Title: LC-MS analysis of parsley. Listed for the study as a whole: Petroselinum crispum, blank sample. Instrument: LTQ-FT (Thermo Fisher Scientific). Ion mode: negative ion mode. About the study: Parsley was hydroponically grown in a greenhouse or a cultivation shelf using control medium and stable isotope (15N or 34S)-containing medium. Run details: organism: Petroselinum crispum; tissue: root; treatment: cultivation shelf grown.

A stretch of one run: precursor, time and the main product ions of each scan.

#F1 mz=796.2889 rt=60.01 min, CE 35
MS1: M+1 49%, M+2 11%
m/z (Th),I
375.2333,18.7
442.2191,12.3
460.3122,12.1
470.3174,9.7
486.2225,53.9
504.2797,100.0
744.3016,16.9
752.4738,13.5
762.3380,31.5
778.1432,79.8

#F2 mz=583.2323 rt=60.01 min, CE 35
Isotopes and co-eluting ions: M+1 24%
m/z (Th),I
209.1140,3.0
225.0468,17.6
253.0176,100.0
254.0704,4.4
271.0647,18.9
272.0596,3.6
306.1822,6.3
307.2505,3.0
564.4092,5.8
565.3456,4.9

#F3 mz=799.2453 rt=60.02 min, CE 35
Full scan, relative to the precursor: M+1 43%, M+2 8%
m/z (Th),I
339.2382,26.0
486.2291,51.7
504.2507,65.3
505.2602,36.9
506.2450,33.7
538.1859,21.6
741.5118,22.7
764.4824,26.3
780.2834,100.0
781.4232,52.2

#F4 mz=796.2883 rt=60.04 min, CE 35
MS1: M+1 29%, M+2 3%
m/z (Th),I
375.2332,17.6
442.2870,10.8
470.2863,9.7
486.2352,41.0
504.2180,100.0
667.3209,12.0
744.2319,24.3
762.3780,32.3
777.4172,8.9
778.4090,85.1

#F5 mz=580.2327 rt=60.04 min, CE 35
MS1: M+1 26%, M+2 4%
m/z (Th),I
253.0707,70.8
253.9838,100.0
255.1334,54.2
272.1550,93.1
273.1448,68.2
306.1464,45.4
307.1397,94.3
308.2073,46.6
367.1820,31.7
563.4076,55.5

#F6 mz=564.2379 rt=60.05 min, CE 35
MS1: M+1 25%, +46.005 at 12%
m/z (Th),I
254.1573,38.6
269.0829,100.0
270.1529,92.7
272.1115,68.7
306.0826,31.3
432.2473,28.2
468.2761,23.0
486.4780,21.8
530.2993,63.2
546.3024,80.4

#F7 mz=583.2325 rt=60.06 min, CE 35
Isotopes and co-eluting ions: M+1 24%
m/z (Th),I
208.9071,4.0
225.0778,21.5
253.0905,100.0
271.0098,17.2
272.1595,6.3
306.1931,6.5
454.1478,3.3
537.6965,4.9
564.3489,4.2
565.2492,9.2

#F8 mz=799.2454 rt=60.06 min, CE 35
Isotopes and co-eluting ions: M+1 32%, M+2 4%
m/z (Th),I
486.2944,42.4
488.2832,32.7
504.2503,85.1
505.3846,26.9
506.3401,28.6
669.3919,15.6
741.2268,16.1
765.4788,16.0
780.3126,100.0
781.3715,34.2

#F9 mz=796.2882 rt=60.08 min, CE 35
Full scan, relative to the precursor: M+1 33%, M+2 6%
m/z (Th),I
323.2158,10.3
375.2664,21.9
442.2578,10.0
486.1628,57.7
504.2432,99.5
667.3746,13.1
744.4254,38.8
762.3456,30.2
777.6971,12.3
778.3193,100.0

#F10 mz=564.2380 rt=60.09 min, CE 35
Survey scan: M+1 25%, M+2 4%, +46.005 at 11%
m/z (Th),I
254.1597,28.6
269.1141,71.9
270.1358,100.0
272.0982,64.8
291.2908,20.7
306.1465,17.0
432.1868,20.9
520.2591,16.4
530.2120,37.8
546.3150,51.4

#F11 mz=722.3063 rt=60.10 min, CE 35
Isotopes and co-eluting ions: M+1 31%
m/z (Th),I
306.2463,100.0
329.4026,19.5
449.5070,26.9
662.2954,29.2
676.0757,33.3
678.3119,24.1
699.3935,40.6
702.6315,23.1
703.8047,18.7
704.5075,50.1

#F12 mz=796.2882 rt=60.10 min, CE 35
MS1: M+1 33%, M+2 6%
m/z (Th),I
375.1792,27.8
486.2252,45.7
487.2823,13.9
504.2580,100.0
667.3435,22.5
744.3770,39.2
762.2713,40.9
763.3846,17.8
778.2886,81.3
779.3369,39.1

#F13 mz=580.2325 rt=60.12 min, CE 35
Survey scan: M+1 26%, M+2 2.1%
m/z (Th),I
253.0998,43.0
254.0440,56.1
272.1990,100.0
273.1931,32.1
306.0552,32.2
307.1993,61.1
308.1935,21.6
452.2068,18.3
562.2278,20.6
563.2322,27.5

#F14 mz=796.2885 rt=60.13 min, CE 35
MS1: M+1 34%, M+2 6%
m/z (Th),I
375.1842,32.1
486.2241,54.6
504.2536,100.0
505.3252,27.2
744.3304,42.6
745.3997,24.2
762.3846,34.6
763.4594,21.3
778.3271,94.6
779.3959,51.2

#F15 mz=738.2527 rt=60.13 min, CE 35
m/z (Th),I
306.1909,34.6
465.3079,24.4
518.2506,37.7
562.1414,52.4
564.3998,44.1
620.2460,16.8
676.2175,10.4
678.3091,11.2
694.3486,23.8
720.2200,100.0

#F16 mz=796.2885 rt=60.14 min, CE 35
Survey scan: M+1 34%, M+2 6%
m/z (Th),I
375.2080,27.7
486.2778,32.4
487.2744,23.9
504.2350,65.9
505.3336,46.0
506.3347,23.3
745.3854,39.0
763.3544,41.7
779.3211,100.0
780.4151,63.4

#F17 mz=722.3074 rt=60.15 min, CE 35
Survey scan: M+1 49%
m/z (Th),I
306.2014,61.7
307.1794,16.7
391.2961,17.8
448.3777,37.4
559.3879,18.7
630.4536,17.7
678.4577,76.5
701.1480,21.6
702.9142,17.4
704.3163,100.0

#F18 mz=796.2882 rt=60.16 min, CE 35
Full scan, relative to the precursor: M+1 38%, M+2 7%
m/z (Th),I
375.1974,32.0
486.2410,46.4
504.2587,100.0
505.2504,19.8
667.3301,21.6
744.3460,42.8
762.3989,37.5
763.3289,14.9
778.3180,96.8
779.3557,36.5

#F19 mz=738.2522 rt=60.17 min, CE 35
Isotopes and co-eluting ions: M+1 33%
m/z (Th),I
306.1011,23.1
465.4047,28.8
484.3766,17.6
518.2891,41.0
562.1233,85.3
564.2666,53.8
620.3697,42.1
694.2481,24.7
702.3185,12.4
720.3504,100.0

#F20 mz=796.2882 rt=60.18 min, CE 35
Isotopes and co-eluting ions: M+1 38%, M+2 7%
m/z (Th),I
375.2349,29.8
486.2053,30.7
487.2388,22.0
504.2517,73.6
505.2082,49.6
745.3204,41.1
746.3323,21.5
763.3510,37.5
779.4302,100.0
780.3660,48.5

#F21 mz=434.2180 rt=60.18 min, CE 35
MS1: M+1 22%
m/z (Th),I
239.0240,4.6
270.3117,5.9
288.3384,2.9
296.3054,5.4
316.2303,100.0
339.3775,9.9
340.3516,4.8
364.1024,4.2
415.3807,20.2
416.3136,6.6

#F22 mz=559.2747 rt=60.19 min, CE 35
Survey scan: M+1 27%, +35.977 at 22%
m/z (Th),I
383.4664,24.5
384.3307,14.2
423.2634,14.5
441.4607,15.1
479.2997,17.8
497.2281,22.5
499.3346,68.8
513.2970,100.0
515.3655,69.6
541.5322,61.0

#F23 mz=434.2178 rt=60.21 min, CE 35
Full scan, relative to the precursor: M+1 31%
m/z (Th),I
219.2665,3.2
270.1819,5.4
271.2001,4.7
281.2134,4.3
288.3454,4.9
296.2593,7.3
316.1687,100.0
339.2714,9.4
415.2489,25.7
416.3552,4.5

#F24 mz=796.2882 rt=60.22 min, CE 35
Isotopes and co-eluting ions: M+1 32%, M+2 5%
m/z (Th),I
375.2111,23.7
486.1911,25.5
487.2603,24.2
504.3087,49.3
505.2885,53.0
745.3695,42.1
763.3567,37.1
764.3853,20.4
779.3049,100.0
780.3210,47.4

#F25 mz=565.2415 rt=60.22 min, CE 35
m/z (Th),I
254.1491,58.8
255.1633,37.2
269.1426,22.7
271.2310,29.1
272.1360,100.0
273.2044,61.7
292.3083,23.6
306.2353,19.5
469.1833,26.2
547.3912,22.4

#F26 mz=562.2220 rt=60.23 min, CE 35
m/z (Th),I
179.0688,10.0
254.1360,71.6
269.1374,32.5
272.1126,84.6
289.3634,12.7
409.1397,8.7
433.3966,9.9
484.3561,100.0
518.3591,42.9
544.3378,62.0

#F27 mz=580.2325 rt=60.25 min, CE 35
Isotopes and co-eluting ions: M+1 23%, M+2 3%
m/z (Th),I
179.0229,6.6
210.1600,5.9
254.1482,28.4
272.1737,55.4
288.1387,5.8
304.2352,6.6
306.1241,100.0
307.3052,22.7
484.3135,3.7
562.2552,14.3

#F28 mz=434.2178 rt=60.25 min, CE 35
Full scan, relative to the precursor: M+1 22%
m/z (Th),I
270.2556,19.7
271.2780,5.1
296.3371,7.6
316.1843,100.0
339.2747,27.4
340.2907,4.6
363.2637,5.2
397.3211,8.2
415.3043,36.1
416.4232,11.7

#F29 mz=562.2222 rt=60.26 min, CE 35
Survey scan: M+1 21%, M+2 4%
m/z (Th),I
178.9887,10.3
210.0805,8.6
254.0884,59.4
269.1517,19.1
272.1808,100.0
433.3729,9.8
484.3051,42.2
517.7464,7.1
518.4114,25.7
544.3215,38.7

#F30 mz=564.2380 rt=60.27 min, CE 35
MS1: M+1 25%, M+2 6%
m/z (Th),I
178.9648,15.1
254.1374,57.7
255.1682,33.8
272.0981,100.0
273.0772,77.1
291.0747,36.4
292.2703,28.6
306.1904,24.2
521.3444,16.7
547.3371,59.1

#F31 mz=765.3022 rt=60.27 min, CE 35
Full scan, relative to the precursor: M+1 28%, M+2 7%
m/z (Th),I
257.1078,3.3
378.3640,5.6
455.3625,2.3
473.2234,2.6
489.2836,13.8
507.2319,100.0
636.3643,2.7
721.3574,4.4
747.2968,4.4

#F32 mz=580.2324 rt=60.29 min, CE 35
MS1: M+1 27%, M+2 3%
m/z (Th),I
179.0701,4.9
210.1057,3.2
254.1233,19.6
272.1807,27.6
288.1001,6.9
304.1603,3.5
306.0799,100.0
307.1155,9.5
484.2789,3.9
562.1612,7.9

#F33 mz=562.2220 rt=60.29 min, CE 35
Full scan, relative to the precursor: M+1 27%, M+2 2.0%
m/z (Th),I
179.0264,7.6
210.1917,9.0
254.1263,52.8
269.1514,8.9
272.0787,100.0
289.1415,12.6
433.1981,17.7
484.2975,53.0
518.2767,38.4
544.2468,42.4

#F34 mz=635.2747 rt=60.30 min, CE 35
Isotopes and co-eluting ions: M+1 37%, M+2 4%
m/z (Th),I
214.1736,2.7
325.1929,6.1
343.2234,11.6
359.1373,6.5
377.1878,100.0
591.3349,2.9
617.3433,5.4

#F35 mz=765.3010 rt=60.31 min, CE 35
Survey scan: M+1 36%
m/z (Th),I
344.2359,3.4
378.2888,7.2
455.2310,2.3
473.4495,2.8
489.2878,10.9
507.1982,100.0
636.3229,2.7
721.4108,2.7
747.3378,5.2

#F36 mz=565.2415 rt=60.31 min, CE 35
m/z (Th),I
253.9544,38.2
255.2109,31.2
272.1154,100.0
273.1516,50.7
291.1619,16.1
292.2595,22.4
306.0898,24.2
521.3607,21.3
546.2577,13.0
547.3350,40.4

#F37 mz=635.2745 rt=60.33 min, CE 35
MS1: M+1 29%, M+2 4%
m/z (Th),I
214.0763,2.4
325.1419,4.2
343.1502,11.2
359.2579,5.9
377.2232,100.0
617.3488,3.0

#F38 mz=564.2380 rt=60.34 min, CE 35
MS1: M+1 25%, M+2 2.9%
m/z (Th),I
179.1250,3.4
210.1856,2.4
254.1550,14.0
272.1703,15.1
273.0566,3.4
288.0154,4.2
306.1149,100.0
437.3183,3.1
514.3631,2.6
548.3051,7.6

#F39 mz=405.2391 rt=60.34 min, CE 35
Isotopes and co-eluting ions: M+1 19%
m/z (Th),I
126.8819,6.6
144.9857,100.0
257.3148,3.5
309.0585,4.9
341.3023,8.1
359.2210,43.9
361.4173,3.7
385.0696,5.2
387.2237,19.8
388.3209,28.9

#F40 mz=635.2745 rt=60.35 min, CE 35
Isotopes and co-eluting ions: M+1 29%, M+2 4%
m/z (Th),I
214.1308,6.2
325.1750,6.1
326.3000,3.8
343.1747,15.0
344.1059,9.7
359.2049,7.8
360.2838,7.5
377.1707,100.0
378.2393,69.9
618.3755,7.2

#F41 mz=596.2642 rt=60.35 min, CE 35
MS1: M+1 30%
m/z (Th),I
209.9802,10.8
254.0673,65.8
272.1310,100.0
306.1777,28.1
321.2443,16.5
322.3724,19.5
323.1437,33.8
552.4276,10.0
564.2634,32.0
578.3721,34.3

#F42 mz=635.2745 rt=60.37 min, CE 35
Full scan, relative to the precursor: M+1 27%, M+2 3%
m/z (Th),I
214.0951,2.7
325.2107,5.3
343.1782,9.3
359.2118,6.9
377.2731,100.0
617.3055,3.2

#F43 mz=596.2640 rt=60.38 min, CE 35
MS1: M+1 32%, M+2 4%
m/z (Th),I
179.0952,10.2
210.0529,9.7
254.1393,54.6
272.0824,100.0
306.1411,28.0
321.2207,13.1
322.3889,11.4
323.2691,31.3
564.3950,28.8
578.2256,30.4

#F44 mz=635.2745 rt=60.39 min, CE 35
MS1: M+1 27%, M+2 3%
m/z (Th),I
325.3294,6.4
343.1509,11.2
344.2435,5.7
359.1711,8.2
377.2234,100.0
378.2186,62.3
506.8618,4.9
592.4283,3.7
617.5571,3.7
618.4001,7.9

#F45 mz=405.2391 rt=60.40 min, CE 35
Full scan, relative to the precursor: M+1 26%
m/z (Th),I
127.0624,9.7
145.0530,100.0
235.0481,3.2
257.2373,2.8
341.2335,19.8
343.4162,10.1
359.3223,55.4
361.2318,10.3
387.2632,27.6
388.2681,19.7

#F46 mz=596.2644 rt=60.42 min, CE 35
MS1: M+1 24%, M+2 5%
m/z (Th),I
210.0183,10.3
254.1348,51.3
272.1089,100.0
306.1011,13.0
321.2361,17.7
322.2604,22.8
323.2947,20.8
467.4182,10.7
564.2944,21.5
578.2217,13.4

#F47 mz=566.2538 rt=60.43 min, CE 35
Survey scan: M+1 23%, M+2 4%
m/z (Th),I
179.0400,3.7
254.0341,16.5
255.1651,7.0
272.0793,15.1
273.1755,4.0
288.1407,4.9
306.0907,100.0
307.1266,38.9
548.3444,4.0
549.3848,7.0

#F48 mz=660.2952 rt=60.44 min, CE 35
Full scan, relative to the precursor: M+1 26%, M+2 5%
m/z (Th),I
210.1019,2.7
254.0607,11.2
272.1666,100.0
306.0876,4.6
387.3414,36.0
536.5953,4.1
537.2787,3.1
616.1429,3.0
642.0006,4.4

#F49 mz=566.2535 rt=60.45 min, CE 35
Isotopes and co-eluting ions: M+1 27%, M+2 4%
m/z (Th),I
179.0780,3.8
254.1080,16.9
255.1927,4.4
272.1896,13.3
273.1835,4.3
288.1050,4.1
306.1044,100.0
307.1457,23.1
548.2493,3.9
549.3632,4.3

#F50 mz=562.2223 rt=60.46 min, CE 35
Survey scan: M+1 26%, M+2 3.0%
m/z (Th),I
254.0975,56.2
269.0471,52.0
270.1857,97.7
272.2039,100.0
291.3156,34.1
306.1500,21.4
432.2001,24.7
520.4796,28.8
545.2338,12.8
546.2950,47.9

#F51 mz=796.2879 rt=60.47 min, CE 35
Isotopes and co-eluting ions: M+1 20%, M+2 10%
m/z (Th),I
323.1631,12.4
375.1511,20.6
452.1476,15.3
486.2176,46.2
504.1945,65.3
744.3235,36.6
752.3587,38.8
762.3653,44.7
777.7089,22.9
778.3983,100.0

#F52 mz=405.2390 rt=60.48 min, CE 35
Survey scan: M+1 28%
m/z (Th),I
127.1067,14.3
145.0366,100.0
309.2562,5.1
329.3367,4.9
341.3252,19.6
359.2246,97.7
361.1927,18.2
369.3990,4.2
387.2916,37.3
388.2697,12.9

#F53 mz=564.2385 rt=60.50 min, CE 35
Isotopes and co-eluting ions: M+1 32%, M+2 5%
m/z (Th),I
254.1327,52.2
269.0706,75.9
270.1522,100.0
272.1269,59.9
291.3230,20.9
306.0609,26.5
432.3515,37.2
486.1412,19.2
520.2242,25.8
546.1329,41.7

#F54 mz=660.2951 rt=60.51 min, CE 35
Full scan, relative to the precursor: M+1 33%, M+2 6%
m/z (Th),I
210.1688,6.8
254.0547,24.0
272.1799,100.0
306.2100,6.9
387.3806,40.9
592.4472,3.5
613.9770,2.8
628.5703,3.8

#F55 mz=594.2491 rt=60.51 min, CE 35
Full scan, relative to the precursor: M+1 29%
m/z (Th),I
179.0447,2.2
210.1852,3.3
236.0639,2.0
254.1602,5.8
272.0768,43.9
289.2155,9.0
299.1568,2.3
321.1796,100.0
576.1874,22.4

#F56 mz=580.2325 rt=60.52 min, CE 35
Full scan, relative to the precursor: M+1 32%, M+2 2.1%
m/z (Th),I
225.0860,10.1
253.1015,32.1
254.0986,21.3
272.1385,18.9
306.1125,100.0
307.2331,40.3
485.3380,17.2
519.1305,9.9
537.5168,23.4
563.2135,21.6

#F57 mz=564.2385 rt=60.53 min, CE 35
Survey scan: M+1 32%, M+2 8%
m/z (Th),I
254.1071,8.6
269.1674,77.1
270.1339,100.0
272.2144,32.4
291.2425,8.3
312.1242,8.3
431.9800,34.4
444.2595,13.9
520.2383,9.9
546.4215,18.3

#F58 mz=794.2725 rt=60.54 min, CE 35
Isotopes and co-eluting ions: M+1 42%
m/z (Th),I
323.1328,21.0
341.2397,16.2
407.1608,24.2
452.2243,28.3
470.2333,35.0
486.1653,29.4
504.3357,71.1
536.1717,23.9
750.2910,24.2
776.3923,100.0

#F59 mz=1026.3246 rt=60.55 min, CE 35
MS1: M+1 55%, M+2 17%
m/z (Th),I
605.3109,2.6
716.2441,4.0
734.2811,6.8
750.2267,17.1
768.3588,100.0
964.4292,3.2
982.4846,9.5
1008.5015,6.8

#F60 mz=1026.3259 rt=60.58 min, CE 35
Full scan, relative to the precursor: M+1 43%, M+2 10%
m/z (Th),I
639.3259,3.2
716.3799,3.3
734.2497,8.1
750.3428,13.2
768.2769,100.0
964.4543,3.0
982.4635,10.0
1008.2767,7.8

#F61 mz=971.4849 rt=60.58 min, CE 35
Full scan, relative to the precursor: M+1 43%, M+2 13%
m/z (Th),I
423.4824,22.4
439.4312,78.5
453.4281,21.7
469.4911,44.2
539.4109,36.6
611.5008,37.3
629.5381,100.0
747.5339,31.9
809.4465,21.4
953.4830,31.6

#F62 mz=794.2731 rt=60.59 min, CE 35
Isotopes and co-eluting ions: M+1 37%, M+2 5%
m/z (Th),I
323.1959,20.7
341.1335,14.7
452.2868,30.7
470.2068,19.3
486.2686,26.4
504.3319,69.8
665.4193,18.7
716.4048,14.8
750.4810,37.5
776.3945,100.0

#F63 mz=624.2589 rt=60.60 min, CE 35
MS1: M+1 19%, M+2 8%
m/z (Th),I
254.1437,10.3
272.2502,3.0
288.1543,6.9
306.1848,100.0
495.5767,3.8
508.2422,2.3
528.3541,3.1
580.6309,4.7
590.4733,3.9
606.3065,5.2

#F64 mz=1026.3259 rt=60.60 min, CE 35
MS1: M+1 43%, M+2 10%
m/z (Th),I
640.3316,6.2
734.2612,5.5
735.2726,9.8
750.1194,14.8
751.2912,13.0
768.2322,100.0
769.3140,99.7
982.8816,8.5
983.5741,10.5
1009.5519,8.5

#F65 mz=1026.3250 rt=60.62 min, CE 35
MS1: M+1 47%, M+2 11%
m/z (Th),I
639.1910,4.2
716.2744,3.3
734.2956,6.4
750.2117,16.2
768.2664,100.0
964.5186,2.1
982.4464,9.7
1008.3251,6.1

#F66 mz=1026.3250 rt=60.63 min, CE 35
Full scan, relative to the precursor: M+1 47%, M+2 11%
m/z (Th),I
716.2969,4.2
734.2971,5.9
750.2136,16.0
751.2227,6.3
768.2769,100.0
769.3199,58.0
982.4133,5.9
983.5205,4.6
1008.3226,4.6
1009.3539,5.8

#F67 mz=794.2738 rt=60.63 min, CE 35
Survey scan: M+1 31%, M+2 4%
m/z (Th),I
323.2433,29.0
341.2432,15.6
452.2952,37.5
470.1265,20.1
486.2689,49.2
504.2585,100.0
665.4542,25.5
732.4269,19.5
750.4915,33.5
776.2607,92.2

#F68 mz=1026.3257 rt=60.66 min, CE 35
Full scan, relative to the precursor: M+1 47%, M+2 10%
m/z (Th),I
716.2476,4.5
734.2417,5.4
735.2897,4.2
750.2593,13.7
751.2218,6.2
768.2713,100.0
769.2710,58.3
982.3363,5.4
983.4823,7.6
1009.4126,6.1

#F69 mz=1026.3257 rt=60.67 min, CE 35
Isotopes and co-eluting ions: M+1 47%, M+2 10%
m/z (Th),I
736.2490,6.4
751.2516,11.7
752.3607,11.1
768.2408,34.4
769.3417,100.0
770.3058,89.1
983.5155,10.8
984.3977,13.2
1009.1865,8.9
1010.3107,8.3

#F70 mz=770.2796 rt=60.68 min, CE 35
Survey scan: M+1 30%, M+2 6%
m/z (Th),I
306.1182,17.4
463.1942,6.9
518.2619,41.0
549.6958,7.8
550.3477,56.9
593.9089,25.6
690.1384,6.7
708.2386,27.4
726.1295,100.0
752.2896,18.3

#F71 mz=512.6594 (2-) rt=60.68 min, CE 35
m/z (Th),I
383.7546,100.0
416.1497,24.8
448.5137,19.4
470.7191,24.8
473.8151,15.7
479.7557,19.7
490.9679,35.4
496.0439,33.1
503.7688,50.8
734.3874,15.8

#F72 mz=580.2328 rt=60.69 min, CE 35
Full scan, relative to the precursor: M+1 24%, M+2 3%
m/z (Th),I
254.0130,11.0
272.1830,14.3
288.2216,5.7
304.2706,11.5
306.1305,20.6
307.3298,7.1
484.3226,29.7
518.1784,23.8
536.3253,100.0
562.2795,12.4

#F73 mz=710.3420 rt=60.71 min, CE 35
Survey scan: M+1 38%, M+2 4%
m/z (Th),I
306.1911,100.0
448.4078,12.7
451.2382,13.5
482.1542,18.5
483.5261,12.2
650.4713,22.3
661.1173,28.5
666.4632,36.3
677.8377,26.3
690.9779,38.7

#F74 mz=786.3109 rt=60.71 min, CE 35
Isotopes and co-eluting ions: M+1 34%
m/z (Th),I
254.0674,3.9
272.1975,2.7
288.1791,2.4
306.0876,45.1
315.2691,14.3
560.3516,10.8
604.4626,3.3
636.3571,100.0
754.3198,29.2
768.4406,3.7

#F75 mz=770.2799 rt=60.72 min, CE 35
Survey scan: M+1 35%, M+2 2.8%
m/z (Th),I
306.1228,17.4
518.2881,37.6
550.2427,87.8
593.7963,14.5
690.3745,9.7
708.3515,41.1
725.6898,42.1
726.3686,100.0
738.1613,14.5
752.3619,24.0

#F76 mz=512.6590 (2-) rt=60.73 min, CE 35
m/z (Th),I
360.3749,12.0
366.8120,29.0
383.7615,100.0
440.9049,12.6
457.7379,12.2
468.2290,11.0
470.9834,14.0
479.9792,14.2
481.9590,15.4
490.9329,47.1

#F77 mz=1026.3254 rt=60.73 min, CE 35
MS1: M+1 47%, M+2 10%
m/z (Th),I
734.1376,8.6
750.2603,6.8
751.2710,8.4
752.3090,14.4
768.3473,43.4
769.3242,76.9
770.2312,100.0
983.4755,7.7
984.4392,12.2
1010.2891,7.9

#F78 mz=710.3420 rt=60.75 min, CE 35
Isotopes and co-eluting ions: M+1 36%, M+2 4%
m/z (Th),I
306.1648,100.0
329.3289,7.8
580.5792,8.4
590.1943,11.2
618.1761,14.6
663.7234,12.3
665.4812,11.8
666.3309,7.5
691.4792,39.6
692.5825,15.9

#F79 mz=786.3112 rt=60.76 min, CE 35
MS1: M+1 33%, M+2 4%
m/z (Th),I
254.1518,2.9
272.1671,3.9
306.1097,51.1
315.3045,15.6
560.3043,16.3
604.2408,4.0
618.2398,4.6
636.2574,100.0
754.2993,30.2
768.2751,4.1

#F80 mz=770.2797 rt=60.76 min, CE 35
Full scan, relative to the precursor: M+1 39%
m/z (Th),I
306.0692,26.9
518.2869,41.1
550.2592,73.6
593.8576,18.8
652.5699,8.6
666.4122,7.9
708.2424,23.2
726.1404,100.0
738.1547,18.2
752.3260,24.2

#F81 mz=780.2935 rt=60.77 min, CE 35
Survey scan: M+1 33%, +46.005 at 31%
m/z (Th),I
288.0291,19.6
306.1407,14.6
375.2513,45.8
452.2497,14.8
486.2104,46.3
504.2978,62.8
651.3007,26.1
728.4088,23.1
746.3316,18.7
762.3226,100.0

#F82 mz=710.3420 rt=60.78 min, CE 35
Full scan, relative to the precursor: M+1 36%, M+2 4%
m/z (Th),I
306.2324,84.5
307.0662,100.0
505.1169,39.9
507.4664,68.4
553.3293,49.0
629.2906,52.8
651.4489,86.0
679.2784,37.7
689.5274,47.9
693.2650,43.0

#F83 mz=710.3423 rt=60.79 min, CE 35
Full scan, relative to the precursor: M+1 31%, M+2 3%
m/z (Th),I
306.1185,100.0
307.2578,9.2
563.5726,21.1
605.0090,6.6
630.1524,6.5
633.0067,6.6
666.2883,6.7
688.4572,7.8
691.4793,16.5
692.4050,27.0

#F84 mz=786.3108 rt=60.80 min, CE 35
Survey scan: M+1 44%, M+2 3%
m/z (Th),I
254.1749,2.8
272.1861,4.3
306.1021,51.6
315.2672,12.3
560.4348,11.0
604.2577,3.2
618.1678,3.0
636.2944,100.0
754.2496,23.7
768.2725,3.2

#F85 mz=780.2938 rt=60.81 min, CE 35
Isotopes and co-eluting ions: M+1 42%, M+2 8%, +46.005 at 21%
m/z (Th),I
288.1380,15.4
306.0857,13.7
375.2236,39.9
452.1974,22.0
486.2436,37.7
504.2954,69.6
651.4383,26.7
728.4567,27.1
746.3551,19.2
762.4045,100.0

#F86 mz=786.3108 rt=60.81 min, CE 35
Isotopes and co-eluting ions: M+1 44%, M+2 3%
m/z (Th),I
288.1081,9.5
306.1287,81.2
307.1689,20.9
315.3156,16.8
560.3188,14.3
561.2691,15.4
636.2809,100.0
637.3992,89.6
754.4282,22.0
755.4158,19.5

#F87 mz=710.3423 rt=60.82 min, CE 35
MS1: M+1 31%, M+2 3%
m/z (Th),I
255.2657,56.8
306.2152,100.0
306.9008,53.3
391.0556,71.5
553.3837,70.3
625.3202,35.1
651.5436,42.0
665.2747,35.1
667.3086,54.2
692.9904,77.3

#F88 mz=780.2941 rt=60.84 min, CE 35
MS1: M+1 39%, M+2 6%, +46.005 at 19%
m/z (Th),I
254.0942,14.3
288.1714,17.9
375.2532,32.4
452.2665,16.1
486.1661,51.7
504.1993,65.0
651.2594,26.2
728.3122,17.9
746.3820,19.8
762.3843,100.0

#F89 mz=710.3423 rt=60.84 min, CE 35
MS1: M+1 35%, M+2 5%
m/z (Th),I
210.1967,25.0
306.1624,100.0
308.3043,28.4
507.6779,66.2
535.9340,40.0
593.0950,33.7
659.4604,30.7
667.6768,36.0
679.0838,59.8
693.1932,49.6

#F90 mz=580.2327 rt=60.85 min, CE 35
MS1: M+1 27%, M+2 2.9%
m/z (Th),I
254.1566,6.2
260.0568,4.7
261.1696,5.1
272.1278,8.9
306.1823,6.5
466.5356,5.0
484.3718,31.7
518.1951,38.4
536.2839,100.0
562.3870,5.1

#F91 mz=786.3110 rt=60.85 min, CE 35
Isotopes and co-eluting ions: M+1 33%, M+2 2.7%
m/z (Th),I
272.0156,9.2
306.1210,65.6
307.1940,17.2
315.3364,16.4
560.3140,12.6
561.4731,21.4
636.3007,70.5
637.3046,100.0
754.2370,9.0
755.3670,22.6

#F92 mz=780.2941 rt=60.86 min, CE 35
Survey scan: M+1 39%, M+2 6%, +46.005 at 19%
m/z (Th),I
375.1634,52.2
486.2543,51.8
487.1396,21.0
504.2661,95.5
505.2974,35.0
651.4182,24.3
652.4432,20.5
729.3121,41.0
762.3082,100.0
763.3713,99.9

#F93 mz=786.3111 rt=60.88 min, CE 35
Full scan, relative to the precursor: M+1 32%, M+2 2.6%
m/z (Th),I
272.1446,8.3
306.0762,67.3
307.1079,17.3
315.2232,22.0
316.3215,8.2
561.3382,13.2
636.4211,64.2
637.3314,100.0
754.3454,12.4
755.3288,27.1

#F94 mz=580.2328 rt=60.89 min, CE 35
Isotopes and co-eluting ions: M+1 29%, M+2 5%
m/z (Th),I
254.1858,11.8
260.0750,7.6
272.1966,16.2
306.1567,12.3
307.2696,7.8
484.3607,39.5
518.3781,38.3
536.3886,100.0
561.6396,6.8
562.3738,25.0

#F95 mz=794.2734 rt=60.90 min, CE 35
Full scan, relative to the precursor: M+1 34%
m/z (Th),I
323.2358,5.6
452.1451,6.2
486.3034,5.4
504.2292,8.4
667.3235,16.0
734.2636,14.3
751.2570,6.5
752.3149,6.1
760.2836,8.3
778.2444,100.0

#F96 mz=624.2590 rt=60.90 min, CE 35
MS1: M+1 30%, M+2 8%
m/z (Th),I
210.1611,3.6
254.1333,7.6
272.1818,5.6
288.2083,2.6
306.1295,100.0
317.3478,46.2
351.1348,2.9
495.1842,2.6
562.3483,10.1
606.3201,7.4

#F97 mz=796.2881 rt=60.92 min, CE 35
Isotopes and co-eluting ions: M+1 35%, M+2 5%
m/z (Th),I
254.1082,5.8
323.2285,4.5
452.1741,6.4
486.2566,6.2
504.2686,9.1
667.3963,17.2
709.4310,4.1
734.3443,10.3
760.3246,9.2
778.2689,100.0

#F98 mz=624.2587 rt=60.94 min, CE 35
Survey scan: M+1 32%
m/z (Th),I
254.1182,6.3
272.0604,6.7
288.1307,3.6
306.1393,100.0
317.2634,42.0
562.3860,7.8
563.2792,2.2
578.4669,2.0
580.4728,2.3
606.3107,4.8

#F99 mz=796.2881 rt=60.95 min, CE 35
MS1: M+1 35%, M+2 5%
m/z (Th),I
452.2359,7.8
470.3568,5.7
504.3447,5.5
667.2759,12.8
668.3519,7.0
734.3855,7.7
735.4797,8.4
760.3369,7.0
778.3067,100.0
779.3318,58.6

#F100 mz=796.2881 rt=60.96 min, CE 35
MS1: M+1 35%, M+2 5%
m/z (Th),I
254.0778,6.5
486.2433,5.6
504.2756,5.4
667.3268,14.2
709.4141,5.7
734.3486,9.5
735.4493,6.0
760.3251,6.6
778.3085,100.0
779.3167,51.6

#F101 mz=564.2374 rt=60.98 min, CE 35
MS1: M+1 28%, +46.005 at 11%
m/z (Th),I
179.0697,7.8
210.1381,4.6
254.2002,24.7
272.1924,59.4
288.1728,9.6
293.2775,20.6
306.1655,100.0
380.1066,4.6
399.7146,4.9
548.3638,5.5

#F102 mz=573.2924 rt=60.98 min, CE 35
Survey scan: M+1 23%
m/z (Th),I
359.3213,2.1
369.3611,8.1
497.4540,100.0
541.3745,8.1
555.3681,4.5

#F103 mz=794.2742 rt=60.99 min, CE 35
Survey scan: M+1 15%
m/z (Th),I
323.2458,16.8
452.2359,23.3
470.4097,17.0
472.2972,26.0
484.1517,11.1
486.3085,24.8
504.2775,55.9
665.3692,22.4
750.3276,42.7
776.3564,100.0

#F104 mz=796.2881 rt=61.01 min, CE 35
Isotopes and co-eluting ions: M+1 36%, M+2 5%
m/z (Th),I
470.3649,5.4
486.3624,6.7
504.2332,11.4
668.3829,13.7
669.4462,10.4
735.3360,10.9
761.3568,6.9
762.3688,6.6
779.3438,100.0
780.4265,55.5

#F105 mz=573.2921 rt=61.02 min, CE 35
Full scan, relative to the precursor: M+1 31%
m/z (Th),I
369.2898,4.8
497.3570,100.0
541.3506,5.7
555.3168,2.1

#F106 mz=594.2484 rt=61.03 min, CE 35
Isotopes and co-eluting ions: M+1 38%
m/z (Th),I
178.9761,10.1
253.9733,37.3
272.1384,91.3
289.1749,9.0
299.2606,5.6
307.3395,11.6
321.2685,100.0
465.3162,8.8
562.1796,49.9
576.3694,15.6

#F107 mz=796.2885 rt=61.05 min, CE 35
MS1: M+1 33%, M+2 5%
m/z (Th),I
254.1178,7.1
504.2595,12.9
505.2598,6.2
668.4493,12.4
669.3411,7.9
710.4825,6.4
735.3312,7.9
753.4356,6.6
779.3155,100.0
780.3868,53.0

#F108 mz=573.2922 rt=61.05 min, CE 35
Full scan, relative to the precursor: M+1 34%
m/z (Th),I
369.3629,6.8
497.3695,100.0
541.3631,7.9
555.3121,2.7

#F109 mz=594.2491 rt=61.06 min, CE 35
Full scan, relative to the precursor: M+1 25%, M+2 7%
m/z (Th),I
179.0639,6.2
254.1062,23.1
272.0834,93.7
307.2997,12.9
321.2894,100.0
465.2932,6.4
550.2410,10.0
562.1884,32.0
575.9380,20.7
576.5712,6.1

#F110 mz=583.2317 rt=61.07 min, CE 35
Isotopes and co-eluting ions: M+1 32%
m/z (Th),I
177.9982,2.1
209.0051,2.1
225.0945,23.1
252.9917,100.0
271.1153,16.9
306.1642,8.2
564.6912,5.1
565.3839,7.5

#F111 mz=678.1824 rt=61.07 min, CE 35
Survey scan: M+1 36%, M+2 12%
m/z (Th),I
272.1099,15.5
288.1452,8.9
303.1557,51.2
306.1779,100.0
374.2126,8.1
598.2223,61.2
631.9434,5.2
634.1381,7.5
659.8387,9.4
660.4530,10.0

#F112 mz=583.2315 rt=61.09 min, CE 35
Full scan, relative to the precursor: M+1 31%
m/z (Th),I
196.0954,2.1
208.9508,4.2
225.1296,15.0
253.1242,100.0
271.1130,21.4
306.1234,3.7
307.2711,3.8
551.2487,2.0
564.6258,2.5
565.3082,7.2

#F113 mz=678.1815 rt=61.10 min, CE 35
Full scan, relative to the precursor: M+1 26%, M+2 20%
m/z (Th),I
254.1346,10.9
272.2040,12.6
288.0441,6.7
303.1816,51.0
306.2072,100.0
371.1589,5.6
374.1315,18.2
598.2953,61.5
631.3002,6.1
660.2318,13.5

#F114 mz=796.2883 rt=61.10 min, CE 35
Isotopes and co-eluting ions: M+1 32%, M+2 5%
m/z (Th),I
486.2268,9.4
504.2819,17.3
540.2679,6.8
668.4224,17.5
669.3052,7.3
735.4349,7.0
736.4268,7.6
761.3439,6.7
779.2877,100.0
780.3390,72.5

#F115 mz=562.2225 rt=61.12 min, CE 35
m/z (Th),I
254.1108,24.3
269.1257,39.6
272.0724,100.0
275.2919,43.3
289.1283,35.6
307.2455,25.0
484.4026,17.1
518.3037,66.5
543.9387,30.6
544.5554,17.4

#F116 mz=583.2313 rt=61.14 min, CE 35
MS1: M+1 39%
m/z (Th),I
209.0516,5.0
225.0443,23.9
253.0281,100.0
271.1552,25.8
272.2642,2.8
304.1587,4.0
306.1486,8.5
539.3037,3.3
565.0359,9.7

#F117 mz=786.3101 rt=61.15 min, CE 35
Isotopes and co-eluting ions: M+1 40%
m/z (Th),I
306.1840,35.3
315.2253,15.1
320.0699,3.9
456.4047,5.4
560.3054,12.6
618.1384,4.0
636.3474,100.0
740.2880,6.9
754.2599,42.7
768.3226,10.9

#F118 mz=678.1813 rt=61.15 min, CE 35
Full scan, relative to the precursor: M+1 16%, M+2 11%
m/z (Th),I
254.1471,7.4
272.0408,10.1
288.2586,5.7
303.0341,24.8
306.0755,100.0
374.2740,8.4
548.9759,4.8
598.2911,54.5
631.9901,6.2
660.3288,14.0
